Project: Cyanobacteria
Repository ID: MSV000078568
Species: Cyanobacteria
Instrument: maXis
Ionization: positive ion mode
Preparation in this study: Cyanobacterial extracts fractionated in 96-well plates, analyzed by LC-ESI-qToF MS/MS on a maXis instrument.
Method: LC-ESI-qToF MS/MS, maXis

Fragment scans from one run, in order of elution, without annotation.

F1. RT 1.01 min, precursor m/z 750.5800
709.3805 100.0 | 711.3795 54.4 | 710.3834 48.2 | 712.3807 19.0 | 693.3487 4.8
713.3831 4.7 | 695.3441 3.3

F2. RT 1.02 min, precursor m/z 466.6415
226.9520 100.0 | 362.9251 67.5 | 158.9605 33.6 | 430.9167 32.5 | 463.7733 30.6
242.2877 26.2 | 447.0304 19.9 | 197.9716 18.8 | 228.8616 18.8 | 214.2421 17.3

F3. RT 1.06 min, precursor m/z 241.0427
162.9718 100.0 | 180.9857 16.1 | 198.9979 12.9 | 163.9748 9.7 | 203.1279 9.6
223.1674 9.3 | 172.0598 8.2 | 192.9781 7.1 | 180.1229 7.0 | 211.9850 7.0

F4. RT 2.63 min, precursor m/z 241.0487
162.9744 100.0 | 180.9850 39.4 | 164.9772 13.5 | 180.9466 9.3 | 163.9692 6.8
167.0982 6.6 | 95.0849 6.0 | 198.9917 5.9 | 178.9437 5.7 | 182.9781 4.4

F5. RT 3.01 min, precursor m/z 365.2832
193.1195 100.0 | 194.1245 23.9 | 363.1696 23.2 | 165.0928 12.2 | 308.7920 12.2
108.9581 11.7 | 189.0834 11.3 | 235.1030 10.8 | 259.1684 10.4 | 181.1037 10.0

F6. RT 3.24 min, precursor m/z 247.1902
204.1049 100.0 | 205.1112 75.2 | 163.1111 72.0 | 192.1170 54.4 | 131.0455 51.2
135.0826 46.4 | 111.0812 43.2 | 227.0981 43.2 | 116.0618 41.6 | 188.0489 40.8

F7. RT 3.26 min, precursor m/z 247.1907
204.1069 100.0 | 203.1039 51.5 | 205.1123 25.4 | 183.0644 23.9 | 222.1224 23.6
105.0727 18.3 | 117.1424 17.1 | 121.1035 16.8 | 237.0908 16.5 | 168.0257 15.9

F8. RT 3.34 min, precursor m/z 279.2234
203.1030 100.0 | 221.1139 12.5 | 101.0023 10.9 | 204.1087 10.4 | 155.1402 8.1
223.1258 7.7 | 176.9763 7.4 | 277.1414 7.4 | 144.0545 7.1 | 256.0764 6.9

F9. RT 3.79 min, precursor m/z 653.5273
437.1934 100.0 | 438.1971 26.5 | 439.2005 11.7

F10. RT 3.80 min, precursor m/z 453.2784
239.1627 100.0 | 240.1588 20.0 | 179.0806 10.1 | 206.1307 10.1 | 272.1800 9.9
269.1063 9.7 | 133.0276 9.5 | 121.1011 9.3 | 158.1149 8.5 | 183.1183 8.5

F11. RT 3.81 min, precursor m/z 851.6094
437.1934 100.0 | 438.1969 33.7 | 439.1954 10.1 | 532.8067 6.6 | 794.1704 6.5
430.9084 6.3 | 681.8174 6.2 | 437.2762 6.1 | 596.7197 5.3 | 804.9670 5.3

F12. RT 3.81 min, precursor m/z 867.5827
453.1693 100.0 | 454.1685 40.3 | 437.1951 17.6 | 455.1651 16.6 | 573.2556 11.0
425.1494 10.6 | 429.1671 10.4 | 347.1750 10.2 | 456.1357 9.8 | 587.0770 9.6

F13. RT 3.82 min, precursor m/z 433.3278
415.2123 100.0 | 331.1665 56.3 | 269.1129 51.8 | 119.0854 50.9 | 416.2218 49.1
120.0873 47.3 | 207.0974 44.6 | 107.0850 43.6 | 213.0728 43.6 | 158.9617 42.7

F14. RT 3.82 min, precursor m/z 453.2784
239.1591 100.0 | 451.2373 90.4 | 287.1007 57.5 | 96.0539 55.3 | 426.8896 52.1
275.0657 50.0 | 293.1774 47.9 | 275.1581 46.8 | 328.0663 46.8 | 247.0991 44.7

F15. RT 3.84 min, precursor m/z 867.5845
453.1659 100.0 | 455.1642 26.5 | 454.1674 18.7 | 437.1927 11.5 | 454.2300 9.1
438.1981 7.8 | 516.1330 7.4 | 789.7673 7.2 | 132.9837 7.1 | 467.1812 7.1

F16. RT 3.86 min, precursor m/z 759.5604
437.1911 100.0 | 438.1945 26.8 | 453.1686 16.0 | 347.1844 9.3 | 439.1923 6.4
697.3499 5.8 | 344.1299 5.2 | 438.3076 5.1 | 260.9081 4.8 | 317.1951 4.8

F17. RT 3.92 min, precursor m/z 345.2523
343.1877 100.0 | 129.9885 98.7 | 181.1101 72.8 | 221.1408 71.4 | 137.0624 68.8
286.3201 68.8 | 325.2166 68.8 | 105.0666 66.2 | 287.9824 64.9 | 208.0694 63.7

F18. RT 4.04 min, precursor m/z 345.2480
327.2055 100.0 | 343.2187 76.1 | 282.9051 57.9 | 161.1379 56.8 | 306.9282 55.7
309.9999 55.7 | 163.0788 52.3 | 187.1455 52.3 | 301.1386 52.3 | 150.0992 51.1

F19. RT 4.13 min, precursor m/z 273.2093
214.1713 100.0 | 213.1650 80.0 | 183.0798 74.1 | 111.0444 70.6 | 135.0804 70.6
229.0322 68.2 | 255.1785 65.9 | 177.0962 64.7 | 212.2045 63.5 | 198.0996 60.0

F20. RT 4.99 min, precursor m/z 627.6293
325.2355 100.0 | 326.2372 33.6 | 424.8905 11.4 | 327.2415 9.3 | 307.2002 8.0
288.9307 7.5 | 560.3851 7.1 | 121.1065 6.7 | 327.9442 6.6 | 494.0231 6.0

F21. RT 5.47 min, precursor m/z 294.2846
149.0218 100.0 | 160.1345 79.4 | 226.9515 66.7 | 277.2476 55.9 | 175.1476 53.9
143.0971 52.0 | 219.0969 49.0 | 230.0016 49.0 | 248.8941 47.0 | 91.8935 46.0

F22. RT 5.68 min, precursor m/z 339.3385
199.1239 100.0 | 337.1011 93.3 | 314.2075 90.6 | 217.1377 87.8 | 308.0308 77.0
261.1265 75.7 | 303.1128 75.7 | 189.1336 70.3 | 306.1932 68.9 | 321.2474 68.9

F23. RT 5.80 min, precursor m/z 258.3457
256.3004 100.0 | 171.0257 91.4 | 181.1181 87.9 | 226.0315 87.9 | 197.1941 82.7
141.0679 75.9 | 155.0553 74.2 | 163.9144 70.7 | 181.0806 70.7 | 205.0067 70.7

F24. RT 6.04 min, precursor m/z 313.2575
311.2557 100.0 | 109.0640 82.8 | 205.1222 64.6 | 232.9493 52.5 | 123.1168 51.5
247.1718 50.5 | 149.0984 49.5 | 229.0814 48.5 | 149.1300 47.5 | 139.8208 46.5

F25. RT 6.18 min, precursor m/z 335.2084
246.1543 100.0 | 235.1367 82.5 | 140.1185 68.7 | 333.1996 62.5 | 278.1627 61.2
133.9466 58.7 | 224.0846 58.7 | 121.1050 52.5 | 131.0836 51.2 | 232.9299 50.0

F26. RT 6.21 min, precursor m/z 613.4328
335.1248 100.0 | 301.1438 42.6 | 336.1290 30.1 | 333.2002 17.5 | 302.1438 11.4
334.2029 5.7 | 245.0755 5.3 | 205.1542 3.8 | 292.9080 3.3 | 175.0345 3.1

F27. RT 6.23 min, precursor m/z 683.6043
301.1455 100.0 | 226.9534 46.4 | 335.1267 44.6 | 401.2119 44.6 | 336.1245 40.3
409.2314 40.3 | 270.0040 35.5 | 136.0830 34.9 | 104.0531 34.3 | 407.2371 32.5

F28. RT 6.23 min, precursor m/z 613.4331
335.1246 100.0 | 301.1413 22.7 | 336.1264 13.1 | 333.2034 11.9 | 302.1429 6.7
611.3505 5.6 | 334.2062 5.4 | 246.1590 4.7 | 337.1315 4.3

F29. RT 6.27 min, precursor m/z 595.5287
315.1903 100.0 | 317.2091 75.5 | 317.1160 49.5 | 301.1368 40.7 | 510.2709 35.2
318.1125 27.3 | 201.0652 25.5 | 275.1545 24.5 | 271.1440 23.1 | 307.1616 22.2

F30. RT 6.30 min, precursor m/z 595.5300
317.1117 100.0 | 317.2072 55.1 | 315.1915 49.3 | 509.2799 47.6 | 318.2209 35.3
301.1446 30.8 | 316.1958 25.7 | 302.1438 22.9 | 318.1118 22.6 | 469.2394 19.5

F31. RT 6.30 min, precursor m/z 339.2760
301.1416 100.0 | 307.1690 6.8 | 133.1031 6.6 | 295.2321 6.6 | 149.0942 6.1
255.0025 6.1 | 194.1266 6.0 | 251.0699 5.9 | 240.0103 5.8 | 321.2370 5.6

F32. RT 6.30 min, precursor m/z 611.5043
333.2030 100.0 | 287.1606 49.0 | 301.1400 48.6 | 302.1419 19.6 | 206.1271 14.7
609.4031 13.3 | 315.1927 13.0 | 334.2080 11.2 | 273.1453 10.6 | 286.1442 8.9

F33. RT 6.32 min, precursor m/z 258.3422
127.1523 100.0 | 240.1523 90.6 | 249.0832 90.6 | 149.1340 86.8 | 210.8536 85.0
131.9762 79.2 | 235.9405 79.2 | 256.2646 79.2 | 109.0956 73.6 | 212.1760 73.6

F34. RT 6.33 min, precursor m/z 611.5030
333.2031 100.0 | 301.1407 61.3 | 287.1610 29.9 | 334.2054 22.4 | 315.1935 13.6
247.1310 13.5 | 273.1481 11.4 | 206.1304 10.7 | 302.1429 10.6 | 248.1310 8.3

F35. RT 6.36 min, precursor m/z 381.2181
301.1394 100.0 | 302.1478 24.2 | 149.0952 14.1 | 303.1436 12.2 | 312.1870 11.8
293.8973 11.4 | 363.1363 11.4 | 168.1106 10.6 | 176.1213 10.6 | 159.8711 10.0

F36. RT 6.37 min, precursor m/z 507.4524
421.2128 100.0 | 200.1024 50.0 | 144.0753 37.3 | 158.9633 32.5 | 316.1409 30.1
171.0622 28.9 | 381.1830 28.3 | 382.1829 27.7 | 121.1013 27.1 | 336.3029 27.1

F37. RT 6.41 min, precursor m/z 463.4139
263.0603 100.0 | 377.1838 96.7 | 198.1120 87.1 | 179.0995 85.5 | 217.0923 82.3
247.1346 82.3 | 156.0877 79.0 | 168.8367 79.0 | 199.1018 77.4 | 178.9957 72.6

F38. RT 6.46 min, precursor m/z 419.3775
259.1260 100.0 | 97.0635 73.3 | 350.6667 66.7 | 155.0955 64.0 | 282.8975 62.7
287.1670 62.7 | 199.0912 61.3 | 294.1480 61.3 | 197.8942 60.0 | 152.1215 57.3

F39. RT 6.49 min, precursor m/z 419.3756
417.1437 100.0 | 267.1335 76.2 | 293.1377 74.6 | 417.2592 74.6 | 363.2144 73.2
302.1081 68.7 | 257.1570 67.2 | 333.1702 67.2 | 383.2513 67.2 | 348.1045 65.7

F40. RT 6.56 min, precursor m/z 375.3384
366.8755 100.0 | 261.2220 90.3 | 121.1019 87.1 | 351.6962 87.1 | 92.9273 83.9
170.0963 83.9 | 290.9630 77.4 | 300.9370 77.4 | 254.0238 75.8 | 354.8713 74.2

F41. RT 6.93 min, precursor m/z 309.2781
307.2215 100.0 | 249.1431 31.8 | 253.2236 23.0 | 117.0885 22.6 | 249.1840 21.4
247.2092 21.0 | 275.1961 21.0 | 187.1113 19.3 | 97.0649 18.9 | 233.1586 18.1

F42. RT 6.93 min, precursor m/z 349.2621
309.2001 100.0 | 310.2072 72.6 | 261.1382 58.8 | 109.0957 56.9 | 349.2653 50.0
275.1707 48.0 | 302.1755 46.1 | 304.2751 42.2 | 218.1740 41.2 | 119.0820 40.2

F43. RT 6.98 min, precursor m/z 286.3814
284.3318 100.0 | 111.1156 67.9 | 268.2932 21.6 | 199.1744 19.4 | 220.9475 14.8
165.2101 13.1 | 237.1670 12.2 | 144.1009 10.8 | 111.1415 10.3 | 257.2981 10.3

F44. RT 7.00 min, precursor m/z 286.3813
284.3284 100.0 | 111.1155 80.5 | 268.3050 72.1 | 284.2928 53.1 | 173.0578 29.1
195.1449 29.1 | 222.1497 29.1 | 135.0426 28.5 | 230.1082 27.4 | 245.9895 26.3

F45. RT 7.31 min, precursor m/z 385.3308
339.1917 100.0 | 340.1947 41.9 | 257.1490 37.5 | 177.0829 23.9 | 298.1888 22.2
174.0983 18.0 | 315.1901 16.4 | 258.1536 16.2 | 217.1192 14.9 | 367.2257 14.3

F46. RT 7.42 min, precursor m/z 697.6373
361.2355 100.0 | 362.2351 52.3 | 315.1928 24.8 | 234.1541 19.1 | 359.2189 17.8
226.9509 17.3 | 275.1569 15.6 | 343.2214 14.5 | 299.1591 11.9 | 235.1275 11.3

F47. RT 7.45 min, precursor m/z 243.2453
186.1123 100.0 | 213.1372 62.1 | 228.1578 48.9 | 185.1102 47.4 | 146.0854 41.6
181.0896 40.1 | 155.0496 39.4 | 183.1393 37.2 | 201.1493 37.2 | 201.0963 35.8

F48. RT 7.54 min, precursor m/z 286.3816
185.1021 100.0 | 220.9299 93.2 | 135.1145 86.5 | 115.0518 84.8 | 241.0685 81.3
284.3295 79.7 | 284.7825 79.7 | 221.1133 78.0 | 247.1303 74.6 | 225.2181 72.9

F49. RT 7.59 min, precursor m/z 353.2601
271.0933 100.0 | 272.0963 31.3 | 189.0140 20.7 | 289.1099 9.3 | 190.0209 7.7
341.0316 6.3 | 163.1880 5.3 | 228.2886 5.3 | 343.2914 5.3 | 246.9983 4.9

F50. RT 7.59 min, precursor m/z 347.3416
199.1425 100.0 | 345.2325 100.0 | 299.2102 93.7 | 145.0802 89.1 | 149.0921 78.1
175.1474 75.0 | 201.1370 75.0 | 294.1961 75.0 | 166.0857 73.4 | 145.0984 71.8

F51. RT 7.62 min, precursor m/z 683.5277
353.1720 100.0 | 354.1750 22.5 | 271.0936 15.0 | 189.0152 12.6 | 272.0990 3.5

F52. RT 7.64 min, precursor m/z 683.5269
353.1718 100.0 | 354.1747 20.2 | 271.0937 17.6 | 189.0150 11.4 | 272.0978 4.8

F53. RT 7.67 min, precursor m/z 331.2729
149.0222 100.0 | 167.0330 56.0 | 150.0273 18.5 | 249.1114 7.1 | 45.9601 6.9
260.1061 6.4 | 329.1672 6.4 | 158.1032 6.3 | 165.0249 5.8 | 211.1435 5.8

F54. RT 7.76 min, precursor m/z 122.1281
107.0701 100.0 | 106.0632 67.2 | 66.0368 41.8 | 67.9831 39.6 | 120.0808 31.3

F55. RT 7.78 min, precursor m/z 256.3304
145.1064 100.0 | 205.0661 83.9 | 221.2229 75.8 | 183.0723 74.2 | 96.9301 72.6
122.9498 72.6 | 189.0840 71.0 | 205.1032 71.0 | 195.9050 69.4 | 235.8728 67.8

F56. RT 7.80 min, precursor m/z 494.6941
288.9192 100.0 | 226.9447 65.1 | 99.9506 64.2 | 338.1941 50.5 | 99.9864 49.5
455.3145 45.9 | 237.0573 44.9 | 396.2013 44.9 | 168.1057 43.1 | 220.9365 43.1

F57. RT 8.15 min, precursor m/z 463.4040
423.1313 100.0 | 452.2787 86.4 | 362.9189 80.3 | 369.2269 74.2 | 377.1795 72.7
364.2164 71.2 | 167.0342 69.7 | 289.1203 69.7 | 461.2042 69.7 | 461.2811 69.7

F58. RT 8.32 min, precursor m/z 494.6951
288.9230 100.0 | 362.9290 60.6 | 492.8256 46.2 | 382.1717 40.2 | 433.2332 40.2
270.3168 38.6 | 242.2792 36.4 | 226.9439 34.1 | 487.0255 34.1 | 135.0038 32.6

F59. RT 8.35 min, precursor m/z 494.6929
381.9780 100.0 | 270.3111 94.3 | 226.9547 90.2 | 282.9919 80.3 | 288.9125 70.4
431.7155 70.4 | 484.8378 69.0 | 492.8102 67.6 | 251.1280 64.8 | 259.0821 64.8

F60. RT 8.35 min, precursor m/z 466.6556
289.1029 100.0 | 463.8051 98.1 | 216.9262 90.6 | 240.8770 88.7 | 464.2997 85.0
258.8772 81.1 | 226.9563 79.2 | 133.9634 75.5 | 183.2043 68.0 | 397.2509 68.0

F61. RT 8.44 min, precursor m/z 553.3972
551.3568 100.0 | 419.1996 41.9 | 425.7486 30.7 | 291.1076 30.2 | 518.3647 28.5
137.0679 27.9 | 226.9487 27.9 | 551.8187 26.8 | 272.9164 22.3 | 485.9586 22.3

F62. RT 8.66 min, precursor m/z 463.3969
285.0531 100.0 | 461.8741 94.2 | 395.0680 88.5 | 194.9331 86.5 | 201.0869 86.5
361.2441 86.5 | 368.1634 86.5 | 406.7365 86.5 | 162.9412 82.7 | 295.9008 82.7

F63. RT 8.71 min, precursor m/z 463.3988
295.1938 100.0 | 242.2921 98.4 | 389.7054 98.4 | 353.2503 90.0 | 127.1497 78.3
442.1849 78.3 | 393.2879 76.7 | 199.1568 73.3 | 259.2453 71.7 | 338.7833 71.7

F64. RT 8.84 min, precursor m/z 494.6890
288.9139 100.0 | 192.1797 80.6 | 492.5547 74.2 | 279.1129 72.6 | 448.7998 72.6
226.9473 71.0 | 184.8856 67.7 | 207.0911 67.7 | 453.7917 67.7 | 118.0720 66.1

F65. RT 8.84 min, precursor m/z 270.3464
107.0827 100.0 | 158.9563 97.5 | 159.1169 90.0 | 169.1593 90.0

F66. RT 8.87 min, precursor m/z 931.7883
329.1702 100.0 | 363.1933 90.4 | 295.1306 72.3 | 445.2284 67.0 | 463.2486 59.6
379.2131 54.8 | 477.2509 54.8 | 345.1996 45.8 | 161.0579 42.6 | 261.1471 37.8

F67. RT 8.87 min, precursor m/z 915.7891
381.2010 100.0 | 494.5704 82.1 | 341.2124 69.8 | 546.3051 69.8 | 369.2006 68.0
495.5710 61.3 | 363.1835 58.5 | 377.1993 55.7 | 912.6025 53.8 | 370.1761 51.9

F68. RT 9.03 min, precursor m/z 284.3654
266.2525 100.0 | 114.0998 78.2 | 253.2484 78.2 | 209.1781 70.5 | 167.1443 69.3
153.1306 68.0 | 167.2086 68.0 | 219.2622 68.0 | 282.3134 68.0 | 125.0920 62.8

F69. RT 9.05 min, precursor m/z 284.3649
265.2540 100.0 | 211.9900 92.7 | 164.1581 89.8 | 125.0963 82.6 | 199.9298 66.7
181.1601 65.2 | 136.1246 63.7 | 250.2490 63.7 | 106.0289 62.3 | 265.2610 60.8

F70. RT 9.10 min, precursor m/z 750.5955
709.3823 100.0 | 710.3837 39.5 | 711.3755 27.3 | 712.3762 19.9 | 631.4251 10.8
654.3285 10.4 | 229.1286 10.2 | 298.2582 10.0 | 158.9938 9.8 | 747.4286 9.8

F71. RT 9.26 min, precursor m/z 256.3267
132.0033 100.0 | 226.0308 97.9 | 240.2719 95.8 | 229.1586 89.3 | 239.1721 87.2
156.8908 82.9 | 216.1266 78.7 | 206.0443 74.4

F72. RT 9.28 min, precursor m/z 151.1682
135.1024 100.0 | 106.0699 12.5 | 120.0789 12.5 | 103.0567 11.5 | 134.0940 10.8
136.1014 8.8 | 121.0846 8.4

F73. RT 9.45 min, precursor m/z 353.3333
218.1757 100.0 | 207.8959 82.7 | 113.0816 81.0 | 318.7657 79.3 | 329.2809 77.6
147.0824 75.9 | 220.9352 75.9 | 318.1656 75.9 | 174.0169 74.1 | 160.1370 72.4

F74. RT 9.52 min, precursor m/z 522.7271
386.2484 100.0 | 520.5914 100.0 | 388.8542 96.8 | 470.7911 81.0 | 479.2429 81.0
199.1173 74.6 | 443.2522 73.0 | 320.9509 69.8 | 365.1129 69.8 | 387.8651 68.3

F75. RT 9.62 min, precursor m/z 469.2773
466.5316 100.0 | 467.5367 72.9 | 335.2177 19.0 | 275.1954 13.7 | 225.2222 9.2
172.1160 8.4 | 336.2237 7.3 | 226.2257 5.9 | 265.9604 4.5 | 283.1595 4.3

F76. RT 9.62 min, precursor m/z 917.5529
469.1539 100.0 | 471.1503 80.3 | 335.2197 36.4 | 472.1577 18.0 | 470.1577 15.7
336.2164 10.0 | 226.9515 8.1 | 253.2166 7.9 | 467.5234 6.0 | 207.2059 5.9

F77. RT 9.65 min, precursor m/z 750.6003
709.3782 100.0 | 710.3802 60.5 | 711.3769 46.0 | 712.3790 17.0 | 226.9521 14.2
305.1628 12.5 | 471.1396 11.6 | 600.1316 9.8 | 631.4522 9.8 | 581.3541 9.3

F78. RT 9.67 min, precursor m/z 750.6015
709.3759 100.0 | 711.3795 83.6 | 710.3729 73.5 | 712.3837 20.2 | 683.4539 13.8
226.9509 13.2 | 747.8489 11.4 | 693.3419 10.3 | 216.9265 10.1 | 695.3448 9.0

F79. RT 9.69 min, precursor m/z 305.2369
303.1416 100.0 | 123.1155 90.2 | 95.0877 59.3 | 150.0350 53.7 | 219.2202 52.0
124.1200 48.0 | 149.1346 45.5 | 151.1542 45.5 | 248.1421 42.3 | 163.1511 41.5

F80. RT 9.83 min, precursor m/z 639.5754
158.9651 100.0 | 430.9266 72.1 | 553.2991 68.6 | 637.3949 68.6 | 355.2479 66.3
569.3435 66.3 | 569.4972 65.1 | 636.1410 61.6 | 142.0580 59.3 | 573.3307 58.1

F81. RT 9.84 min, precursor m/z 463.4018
127.1422 100.0 | 226.9501 91.4 | 242.2846 84.5 | 371.2192 77.6 | 430.2640 75.8
330.9061 74.2 | 133.0905 63.8 | 271.9770 63.8 | 275.1395 63.8 | 386.8683 60.3

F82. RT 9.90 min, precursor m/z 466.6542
463.7733 100.0 | 181.0599 78.8 | 464.3041 75.3 | 367.2432 71.8 | 270.3160 63.5
399.1909 61.2 | 341.3902 60.0 | 199.0462 58.8 | 361.1602 58.8 | 265.8788 56.5

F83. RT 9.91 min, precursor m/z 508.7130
306.8947 100.0 | 506.3445 94.0 | 301.2325 90.9 | 171.0655 80.3 | 500.8436 77.3
271.3114 75.8 | 451.2533 75.8 | 470.1069 75.8 | 226.9490 69.7 | 320.1798 66.7

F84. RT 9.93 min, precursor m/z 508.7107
210.1243 100.0 | 451.2871 88.1 | 504.8905 71.6 | 503.5010 68.7 | 323.2239 65.7
441.3084 65.7 | 464.1938 65.7 | 201.0837 64.2 | 319.1624 64.2 | 381.1860 64.2

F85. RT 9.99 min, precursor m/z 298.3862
296.1600 100.0 | 156.8572 77.2 | 296.2182 74.3 | 184.8900 70.0 | 277.9219 70.0
243.1222 68.6 | 233.1044 67.1 | 242.8865 65.7 | 78.1111 62.8 | 255.1115 62.8

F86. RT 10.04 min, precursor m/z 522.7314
520.5769 100.0 | 277.2062 53.4 | 270.3127 47.2 | 320.8675 46.6 | 519.5689 39.8
520.2645 34.8 | 518.3239 32.3 | 276.1504 31.7 | 519.8153 31.1 | 398.0627 30.4

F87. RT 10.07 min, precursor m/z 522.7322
320.8622 100.0 | 520.5746 94.6 | 388.8522 77.4 | 284.2946 70.9 | 298.3069 57.0
311.2066 57.0 | 270.9796 55.9 | 456.8354 54.8 | 229.2137 53.7 | 490.3003 52.7

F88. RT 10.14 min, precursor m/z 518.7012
407.2043 100.0 | 256.1450 92.8 | 184.8866 80.0 | 515.2769 80.0 | 516.4886 80.0
175.0935 76.4 | 157.0839 72.7 | 268.3072 72.7 | 455.3187 72.7 | 243.9540 70.9

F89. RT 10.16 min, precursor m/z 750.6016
709.3805 100.0 | 711.3760 40.8 | 710.3856 32.8 | 712.3827 28.8 | 226.9496 10.5
747.8440 7.2 | 362.3133 7.1 | 709.5064 6.9 | 394.0858 6.3 | 710.2979 6.3

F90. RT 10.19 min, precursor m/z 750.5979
709.3812 100.0 | 711.3787 51.3 | 710.3917 34.1 | 712.3832 22.4 | 226.9500 9.8
747.8555 7.9 | 713.3881 6.8 | 306.0200 6.0 | 122.8379 5.8 | 345.1387 5.7

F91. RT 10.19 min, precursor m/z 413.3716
411.4739 100.0 | 301.1461 49.1 | 410.4750 44.7 | 411.1881 27.7 | 324.8710 27.1
302.1487 26.4 | 220.9251 25.2 | 289.0840 24.5 | 372.2546 24.5 | 409.0578 22.0

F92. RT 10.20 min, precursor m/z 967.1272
494.5653 100.0 | 495.2997 28.4 | 495.5692 26.7 | 496.5721 15.9 | 496.3013 9.7
430.9024 9.3 | 129.9892 9.2 | 362.9267 6.9 | 725.6027 6.9 | 910.3171 6.9

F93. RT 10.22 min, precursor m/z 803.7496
413.2679 100.0 | 414.2690 38.6 | 430.9115 15.2 | 158.9646 13.7 | 226.9537 11.9
415.2740 11.0 | 498.8904 11.0 | 427.1743 10.6 | 259.1253 9.9 | 293.2808 9.3

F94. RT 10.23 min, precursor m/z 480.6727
228.2420 100.0 | 270.3186 98.2 | 226.9585 91.3 | 254.1428 87.7 | 461.8250 86.0
228.9880 82.5 | 158.9673 80.7 | 478.1684 80.7 | 221.1054 77.2 | 226.2517 75.5

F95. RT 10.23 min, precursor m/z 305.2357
303.1115 100.0 | 271.1928 92.8 | 158.9698 78.5 | 213.1544 62.5 | 238.9008 53.6

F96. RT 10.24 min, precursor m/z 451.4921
413.2631 100.0 | 355.2322 12.4 | 248.1331 11.6 | 351.1936 10.7 | 273.0538 9.9
382.1273 9.9 | 232.1240 9.4 | 301.1352 9.2 | 258.2223 8.6 | 214.0734 8.2

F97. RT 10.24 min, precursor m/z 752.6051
709.3771 100.0 | 711.3841 73.4 | 710.3817 54.7 | 712.3855 30.0 | 693.3522 16.3
549.8727 11.2 | 292.9532 10.6 | 695.3527 10.3 | 521.2088 10.1 | 256.9801 9.8

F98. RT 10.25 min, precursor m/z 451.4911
413.2650 100.0 | 419.2509 60.0 | 173.0776 51.0 | 300.1316 39.3 | 127.1534 35.9
406.7353 35.9 | 420.2523 34.5 | 314.9566 33.8 | 449.2726 30.3 | 147.1079 29.6

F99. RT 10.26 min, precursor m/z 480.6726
413.2623 100.0 | 477.3167 66.7 | 187.0630 65.4 | 284.2802 64.2 | 447.0697 62.9
271.3275 60.5 | 442.2907 58.0 | 254.2782 56.8 | 287.0208 56.8 | 253.0722 54.3

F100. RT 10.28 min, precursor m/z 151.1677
135.1030 100.0 | 134.0948 43.4 | 136.1054 24.8 | 120.0825 21.2 | 108.0644 16.8
52.0153 16.2 | 106.0632 15.9 | 107.0759 11.8 | 100.0925 10.9 | 122.0896 10.6

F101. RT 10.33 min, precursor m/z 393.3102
391.2077 100.0 | 149.0331 61.5 | 329.1568 61.5 | 354.4085 57.8 | 377.3329 56.6
391.1814 56.6 | 198.1517 51.8 | 88.0451 50.6 | 325.0831 50.6 | 158.9607 47.0

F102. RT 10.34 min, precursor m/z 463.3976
226.9523 100.0 | 228.2305 81.7 | 407.2134 74.4 | 244.9408 64.6 | 363.2202 63.4
461.2762 61.0 | 424.7844 56.1 | 357.8969 54.9 | 121.0649 53.7 | 318.8390 51.2

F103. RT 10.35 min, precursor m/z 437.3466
184.8909 100.0 | 435.2765 65.4 | 271.0557 54.2 | 304.9770 49.5 | 283.2681 48.6
402.1778 47.7 | 435.2188 44.9 | 184.9438 43.0 | 378.0085 41.1 | 165.0761 40.2

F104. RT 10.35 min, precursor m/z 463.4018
254.1528 100.0 | 393.2103 88.5 | 419.8366 88.5 | 394.2567 83.6 | 156.0858 82.0
404.2394 78.7 | 378.1981 72.1 | 182.8930 70.5 | 264.9613 70.5 | 460.7832 70.5

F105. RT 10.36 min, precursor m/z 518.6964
226.9513 100.0 | 503.3359 75.0 | 481.2791 61.5 | 516.4998 58.6 | 456.0247 56.8
158.9626 52.9 | 453.7756 48.1 | 177.1085 47.1 | 177.0502 46.1 | 105.9606 45.2

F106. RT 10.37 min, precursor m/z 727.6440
524.8260 100.0 | 252.8723 98.8 | 685.4306 70.8 | 361.1221 67.4 | 123.1204 66.3
705.0042 57.3 | 589.8364 56.2 | 603.3613 53.9 | 226.9580 52.8 | 136.1121 50.5

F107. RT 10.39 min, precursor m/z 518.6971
515.4426 100.0 | 266.2908 68.6 | 251.1262 51.0 | 177.0555 48.0 | 516.7935 48.0
219.1014 46.1 | 441.2913 45.1 | 491.5093 45.1 | 158.9525 44.1 | 481.2760 44.1

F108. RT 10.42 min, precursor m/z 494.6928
226.9497 100.0 | 251.2011 30.2 | 463.2697 28.2 | 492.5517 28.2 | 158.9601 25.3
312.3210 25.0 | 242.2809 24.4 | 430.9120 22.1 | 294.9372 20.6 | 427.2809 20.1

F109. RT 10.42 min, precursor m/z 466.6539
427.2783 100.0 | 464.3002 90.7 | 133.0832 58.8 | 463.7906 57.7 | 242.2338 56.7
332.9857 49.5 | 254.2820 48.5 | 463.2621 48.5 | 271.1498 46.4 | 158.9592 45.4

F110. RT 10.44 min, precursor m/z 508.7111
226.9478 100.0 | 209.1160 97.3 | 306.8984 96.0 | 466.5073 96.0 | 141.8517 85.4
464.5216 80.0 | 374.8697 78.7 | 227.2636 77.4 | 327.1959 74.7 | 506.3175 73.4

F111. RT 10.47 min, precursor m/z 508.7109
270.3149 100.0 | 505.3128 90.4 | 306.8874 84.9 | 442.3053 79.4 | 271.7934 75.3
445.0614 69.8 | 258.2805 65.7 | 318.1253 65.7 | 507.2045 64.4 | 173.0804 63.0

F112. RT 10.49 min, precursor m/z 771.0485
226.9524 100.0 | 430.9171 91.6 | 498.8987 62.5 | 566.8908 55.0 | 158.9651 47.8
362.9266 39.8 | 634.8882 31.5 | 227.9540 27.5 | 488.9414 21.5 | 108.0849 21.1

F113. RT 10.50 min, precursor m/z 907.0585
226.9521 100.0 | 634.8665 15.9 | 227.9540 15.7 | 903.5793 15.3 | 363.9209 14.8
265.9699 14.4 | 770.8509 14.0 | 702.8640 13.4 | 904.5721 11.8 | 771.8456 11.5

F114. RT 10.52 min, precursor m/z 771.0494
226.9534 100.0 | 430.9120 81.2 | 362.9247 56.1 | 634.8643 47.6 | 158.9640 46.5
566.8966 27.3 | 498.9001 26.9 | 702.8569 24.7 | 227.9518 24.0 | 339.1848 22.5

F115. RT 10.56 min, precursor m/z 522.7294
480.5138 100.0 | 184.8973 75.3 | 520.5846 64.4 | 519.5674 52.3 | 317.9164 48.3
519.8414 46.0 | 177.0563 38.5 | 520.3057 38.5 | 481.5219 36.2 | 488.3527 34.5

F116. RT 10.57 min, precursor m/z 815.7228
226.9519 100.0 | 813.6600 81.8 | 812.5624 72.7 | 308.9026 70.7 | 404.9183 67.7
499.9452 63.7 | 315.1976 58.6 | 812.6277 58.6 | 151.1296 57.6 | 388.8596 57.6

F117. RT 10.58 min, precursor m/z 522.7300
520.5782 100.0 | 320.8593 61.8 | 184.8868 50.3 | 519.5764 47.8 | 345.2409 34.4
185.8869 31.8 | 298.3493 31.8 | 481.5148 31.8 | 267.2727 31.2 | 454.9082 30.6

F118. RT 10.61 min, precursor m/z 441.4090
439.2390 100.0 | 371.1625 84.3 | 306.9037 72.6 | 226.9533 65.7 | 439.5136 54.9
397.7022 51.9 | 218.9547 49.0 | 313.1755 49.0 | 181.1620 46.1 | 238.9096 46.1
